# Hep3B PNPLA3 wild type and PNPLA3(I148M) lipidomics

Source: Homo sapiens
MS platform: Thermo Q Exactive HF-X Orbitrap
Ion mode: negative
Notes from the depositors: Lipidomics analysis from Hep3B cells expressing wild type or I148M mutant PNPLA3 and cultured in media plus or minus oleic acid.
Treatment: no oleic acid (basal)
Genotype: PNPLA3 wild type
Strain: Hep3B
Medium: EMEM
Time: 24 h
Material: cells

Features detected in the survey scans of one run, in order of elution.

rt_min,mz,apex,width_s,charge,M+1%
14.69,864.574,1.1e5,18,-,-
14.69,736.574,1.0e5,5,-,-
14.69,1465.839,3.7e4,5,-,-
14.69,998.534,3.6e4,7,-,-
14.70,1322.329,5.3e4,7,1,85
14.70,966.624,4.6e4,14,-,-
14.70,215.092,3.7e4,41,-,-
14.70,223.028,3.7e4,5,-,-
14.70,796.642,3.6e4,22,-,-
14.72,312.172,4.7e4,73,-,-
14.73,1168.758,2.5e5,6,1,65
14.73,657.475,7.1e4,23,-,-
14.73,1100.707,6.3e4,6,1,56
14.73,943.628,6.0e4,7,1,51
14.73,986.716,5.5e4,9,1,97
14.73,918.629,4.4e4,12,-,-
14.73,613.561,4.1e4,4,-,-
14.73,1136.724,4.1e4,13,-,-
14.75,732.556,1.6e5,9,-,-
14.75,624.558,1.6e5,9,1,47
14.75,692.545,1.5e5,10,1,47
14.75,1249.815,1.0e5,7,1,65
14.75,829.604,8.2e4,17,-,-
14.75,965.621,7.0e4,16,-,-
14.75,680.546,6.2e4,5,-,-
14.76,300.097,1.0e5,28,-,-
14.76,934.656,7.0e4,21,-,-
14.76,952.621,5.8e4,23,-,-
14.78,876.626,8.8e4,8,1,60
14.78,612.558,7.7e4,7,-,-
14.78,834.530,7.3e4,74,-,-
14.78,995.601,3.7e4,15,-,-
14.79,776.545,1.5e5,78,-,-
14.79,1305.840,4.3e4,5,-,-
14.79,770.633,4.3e4,7,-,-
14.79,242.995,3.9e4,34,-,-
14.81,666.510,7.7e4,95,-,-
14.81,1062.585,3.6e4,19,-,-
14.84,803.590,1.9e5,6,-,-
14.84,1135.720,5.8e4,15,-,-
